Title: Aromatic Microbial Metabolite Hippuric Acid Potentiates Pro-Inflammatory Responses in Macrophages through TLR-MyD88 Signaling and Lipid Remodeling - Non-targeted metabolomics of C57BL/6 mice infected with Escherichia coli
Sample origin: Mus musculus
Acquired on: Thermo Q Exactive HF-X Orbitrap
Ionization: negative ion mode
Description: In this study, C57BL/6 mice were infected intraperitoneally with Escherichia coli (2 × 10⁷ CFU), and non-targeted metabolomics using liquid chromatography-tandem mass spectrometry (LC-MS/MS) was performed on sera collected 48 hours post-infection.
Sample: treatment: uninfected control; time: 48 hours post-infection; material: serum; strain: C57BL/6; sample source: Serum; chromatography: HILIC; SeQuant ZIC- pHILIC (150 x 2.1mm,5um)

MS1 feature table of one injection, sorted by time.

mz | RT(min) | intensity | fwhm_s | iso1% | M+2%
207.087 | 3.55 | 4.9e5 | 15 | - | -
86.000 | 3.56 | 5.0e5 | 47 | - | -
92.032 | 3.58 | 4.2e5 | 10 | - | -
130.018 | 3.60 | 4.3e5 | 7 | - | -
174.056 | 3.64 | 1.1e6 | 15 | - | -
188.905 | 3.64 | 7.0e5 | 13 | - | -
245.093 | 3.71 | 4.0e5 | 11 | - | -
71.014 | 3.73 | 2.1e6 | 21 | - | -
187.049 | 3.73 | 1.4e6 | 11 | - | -
196.028 | 3.73 | 9.9e5 | 13 | - | -
188.050 | 3.73 | 3.7e5 | 13 | - | -
304.256 | 3.73 | 3.4e5 | 11 | - | -
88.780 | 3.75 | 2.9e6 | 9 | - | -
89.270 | 3.75 | 2.9e6 | 9 | - | -
288.986 | 3.75 | 4.2e5 | 12 | - | -
179.056 | 3.77 | 2.2e6 | 13 | - | -
160.061 | 3.79 | 1.1e6 | 15 | - | -
115.021 | 3.79 | 8.2e5 | 12 | - | -
204.981 | 3.79 | 6.5e5 | 9 | - | -
163.040 | 3.79 | 5.1e5 | 27 | - | -
289.037 | 3.79 | 4.0e5 | 10 | - | -
126.061 | 3.81 | 4.9e5 | 11 | - | -
166.051 | 3.81 | 3.4e5 | 12 | - | -
192.998 | 3.81 | 2.9e5 | 11 | - | -
221.012 | 3.83 | 4.9e6 | 4 | - | -
263.023 | 3.83 | 3.5e5 | 7 | - | -
270.976 | 3.84 | 4.6e5 | 22 | - | -
130.051 | 3.86 | 9.4e5 | 22 | - | -
279.068 | 3.86 | 7.6e5 | 8 | - | -
119.035 | 3.88 | 3.4e6 | 21 | - | -
421.197 | 3.88 | 1.5e6 | 21 | - | -
217.053 | 3.88 | 1.0e6 | 17 | - | -
200.061 | 3.88 | 5.7e5 | 19 | - | -
143.071 | 3.88 | 2.5e5 | 17 | - | -
213.015 | 3.90 | 4.6e5 | 68 | - | -
202.061 | 3.90 | 3.4e5 | 3 | - | -
73.029 | 3.92 | 1.9e6 | 24 | - | -
167.035 | 3.92 | 9.5e5 | 9 | - | -
87.045 | 3.94 | 2.3e6 | 58 | - | -
421.699 | 3.94 | 6.4e5 | 19 | - | -
197.032 | 3.94 | 6.3e5 | 15 | - | -
843.402 | 3.94 | 2.4e5 | 10 | - | -
417.119 | 3.96 | 3.0e5 | 9 | - | -
105.044 | 3.96 | 2.6e5 | 9 | - | -
134.047 | 3.98 | 6.6e5 | 19 | - | -
117.019 | 3.98 | 3.2e5 | 9 | - | -
198.954 | 3.99 | 2.8e5 | 16 | - | -
301.093 | 3.99 | 2.7e5 | 22 | - | -
91.022 | 4.01 | 2.4e6 | 7 | - | -
169.018 | 4.01 | 3.0e5 | 12 | - | -
199.038 | 4.03 | 1.2e6 | 21 | - | -
93.001 | 4.05 | 4.0e5 | 178 | - | -
68.996 | 4.05 | 2.4e5 | 10 | - | -
202.072 | 4.07 | 4.9e5 | 19 | - | -
258.921 | 4.07 | 2.4e5 | 24 | - | -
149.045 | 4.09 | 9.2e5 | 24 | - | -
111.045 | 4.11 | 6.0e5 | 16 | - | -
122.976 | 4.11 | 4.1e5 | 76 | - | -
248.080 | 4.11 | 3.1e5 | 17 | - | -
235.082 | 4.12 | 2.6e5 | 29 | - | -
91.022 | 4.14 | 2.8e6 | 19 | - | -
221.012 | 4.14 | 2.7e6 | 3 | - | -
91.040 | 4.14 | 2.1e6 | 4 | - | -
179.108 | 4.14 | 2.7e5 | 16 | - | -
89.026 | 4.16 | 3.0e6 | 19 | - | -
89.017 | 4.16 | 1.5e6 | 9 | - | -
327.233 | 4.16 | 1.4e6 | 13 | 31 | -
301.217 | 4.16 | 3.0e5 | 28 | - | -
460.260 | 4.16 | 2.9e5 | 16 | - | -
405.265 | 4.16 | 2.7e5 | 15 | - | -
180.019 | 4.16 | 2.5e5 | 4 | - | -
495.329 | 4.16 | 2.4e5 | 6 | - | -
297.244 | 4.16 | 2.3e5 | 35 | - | -
191.020 | 4.20 | 1.6e6 | 21 | - | -
228.205 | 4.20 | 4.3e5 | 62 | - | -
253.217 | 4.22 | 2.1e6 | 13 | 18 | -
277.217 | 4.22 | 8.7e5 | 12 | 27 | -
303.233 | 4.22 | 7.0e5 | 12 | 21 | -
116.035 | 4.24 | 1.4e6 | 6 | - | -
89.018 | 4.24 | 1.2e6 | 9 | - | -
89.008 | 4.24 | 2.9e5 | 4 | - | -
152.002 | 4.26 | 1.6e6 | 19 | - | -
319.228 | 4.26 | 4.0e5 | 15 | - | -
189.058 | 4.27 | 4.5e6 | 7 | - | -
269.067 | 4.27 | 6.3e5 | 24 | - | -
221.012 | 4.29 | 2.2e6 | 6 | - | -
188.061 | 4.29 | 1.0e6 | 18 | - | -
172.958 | 4.29 | 9.6e5 | 4 | - | -
301.057 | 4.29 | 5.7e5 | 26 | - | -
72.993 | 4.29 | 3.9e5 | 22 | - | -
695.429 | 4.29 | 3.4e5 | 9 | 51 | -
135.066 | 4.31 | 3.1e6 | 6 | - | -
249.007 | 4.31 | 4.2e5 | 19 | - | -
321.044 | 4.35 | 4.8e5 | 16 | - | -
190.061 | 4.35 | 2.8e5 | 24 | - | -
87.045 | 4.39 | 2.0e6 | 10 | - | -
187.007 | 4.39 | 1.4e6 | 15 | 7 | -
116.035 | 4.41 | 3.1e6 | 19 | 5 | -
71.014 | 4.41 | 1.2e6 | 20 | - | -
89.031 | 4.41 | 1.2e6 | 11 | - | -
818.558 | 4.41 | 5.5e5 | 12 | 31 | -
89.008 | 4.41 | 3.2e5 | 7 | - | -
137.023 | 4.41 | 2.4e5 | 99 | - | -
138.020 | 4.42 | 3.0e6 | 15 | - | -
73.029 | 4.42 | 1.2e6 | 24 | - | -
89.017 | 4.42 | 8.8e5 | 7 | - | -
221.012 | 4.42 | 4.0e5 | 16 | - | -
144.111 | 4.42 | 2.9e5 | 43 | - | -
191.020 | 4.44 | 2.7e6 | 9 | - | -
89.031 | 4.44 | 8.9e5 | 4 | - | -
137.036 | 4.44 | 2.7e5 | 25 | - | -
89.021 | 4.46 | 4.2e5 | 10 | - | -
187.042 | 4.48 | 3.2e6 | 7 | - | -
121.029 | 4.48 | 2.2e6 | 4 | - | -
239.040 | 4.48 | 7.5e5 | 18 | - | -
87.045 | 4.50 | 2.4e6 | 26 | - | -
233.084 | 4.50 | 1.2e6 | 21 | 11 | -
89.017 | 4.50 | 1.0e6 | 7 | - | -
524.279 | 4.50 | 5.6e5 | 13 | 35 | -
500.279 | 4.50 | 4.9e5 | 16 | - | -
89.009 | 4.50 | 3.5e5 | 16 | - | -
514.285 | 4.50 | 3.2e5 | 18 | - | -
335.079 | 4.50 | 2.4e5 | 16 | - | -
111.020 | 4.52 | 2.8e6 | 11 | - | -
89.031 | 4.52 | 8.6e5 | 4 | - | -
279.126 | 4.52 | 4.5e5 | 16 | 14 | -
196.025 | 4.52 | 4.0e5 | 129 | - | -
129.056 | 4.54 | 5.2e5 | 49 | - | -
391.286 | 4.54 | 2.6e5 | 19 | - | -
87.009 | 4.55 | 3.6e6 | 15 | - | -
191.020 | 4.55 | 3.0e6 | 4 | - | -
172.991 | 4.55 | 9.7e5 | 16 | - | -
585.361 | 4.55 | 4.8e5 | 22 | 23 | -
476.279 | 4.55 | 4.1e5 | 18 | 30 | -
107.050 | 4.55 | 3.1e5 | 27 | - | -
232.087 | 4.55 | 2.8e5 | 18 | - | -
438.271 | 4.55 | 2.4e5 | 19 | - | -
84.009 | 4.57 | 1.2e6 | 7 | - | -
481.236 | 4.57 | 3.8e5 | 18 | 38 | -
522.357 | 4.57 | 2.9e5 | 16 | - | -
89.031 | 4.59 | 9.8e5 | 7 | - | -
628.327 | 4.59 | 7.2e5 | 18 | 37 | -
457.236 | 4.59 | 5.4e5 | 22 | - | -
542.326 | 4.59 | 2.8e5 | 13 | - | -
164.058 | 4.59 | 2.6e5 | 19 | - | -
73.029 | 4.61 | 1.2e6 | 13 | - | -
151.040 | 4.61 | 5.9e5 | 52 | - | -
583.346 | 4.61 | 4.7e5 | 17 | - | -
89.020 | 4.61 | 4.2e5 | 11 | - | -
461.268 | 4.61 | 3.7e5 | 17 | - | -
89.039 | 4.61 | 3.4e5 | 8 | - | -
581.330 | 4.63 | 1.5e6 | 18 | - | -
460.260 | 4.63 | 3.7e5 | 16 | - | -
606.343 | 4.63 | 3.2e5 | 16 | 33 | -
605.330 | 4.63 | 3.0e5 | 24 | - | -
557.330 | 4.65 | 1.3e6 | 18 | 22 | -
518.326 | 4.65 | 8.4e5 | 18 | - | -
436.255 | 4.65 | 5.3e5 | 20 | 20 | -
188.986 | 4.65 | 4.0e5 | 11 | - | -
463.284 | 4.65 | 3.8e5 | 17 | 21 | 40
387.122 | 4.65 | 3.1e5 | 18 | - | -
468.250 | 4.65 | 2.9e5 | 10 | - | -
124.991 | 4.67 | 2.4e6 | 4 | - | -
115.076 | 4.67 | 2.0e6 | 16 | - | -
155.010 | 4.67 | 1.9e6 | 7 | - | -
434.240 | 4.67 | 7.4e5 | 18 | - | -
464.278 | 4.67 | 5.4e5 | 16 | 28 | -
78.959 | 4.67 | 4.2e5 | 18 | - | -
520.341 | 4.67 | 2.5e5 | 18 | - | -
306.058 | 4.69 | 1.3e6 | 18 | 11 | -
410.240 | 4.69 | 6.9e5 | 17 | - | -
488.279 | 4.69 | 4.0e5 | 18 | - | -
111.019 | 4.69 | 2.8e5 | 9 | - | -
495.329 | 4.69 | 2.4e5 | 17 | - | -
89.018 | 4.70 | 8.4e5 | 20 | - | -
279.039 | 4.70 | 4.5e5 | 19 | - | -
152.035 | 4.70 | 4.1e5 | 195 | - | -
460.261 | 4.70 | 3.4e5 | 9 | - | -
89.040 | 4.70 | 2.9e5 | 6 | - | -
137.987 | 4.70 | 2.7e5 | 38 | - | -
121.029 | 4.72 | 2.4e6 | 15 | - | -
341.080 | 4.72 | 6.3e5 | 20 | 22 | -
443.075 | 4.72 | 2.6e5 | 19 | - | -
138.020 | 4.74 | 3.1e6 | 15 | - | -
91.022 | 4.74 | 2.9e6 | 10 | - | -
191.020 | 4.74 | 2.9e6 | 10 | - | -
157.123 | 4.74 | 2.7e6 | 75 | - | -
147.066 | 4.74 | 2.8e5 | 56 | - | -
435.090 | 4.74 | 2.5e5 | 10 | - | -
155.010 | 4.76 | 3.2e6 | 4 | - | -
87.009 | 4.76 | 2.5e6 | 10 | - | -
89.031 | 4.76 | 6.6e5 | 8 | - | -
115.040 | 4.76 | 4.9e5 | 180 | - | -
399.079 | 4.76 | 3.5e5 | 17 | - | -
237.092 | 4.78 | 1.3e6 | 44 | 12 | -
495.118 | 4.78 | 8.2e5 | 18 | - | -
110.025 | 4.78 | 4.9e5 | 20 | - | -
494.122 | 4.78 | 2.4e5 | 17 | - | -
135.066 | 4.80 | 3.8e6 | 10 | - | -
116.035 | 4.80 | 1.7e6 | 13 | - | -
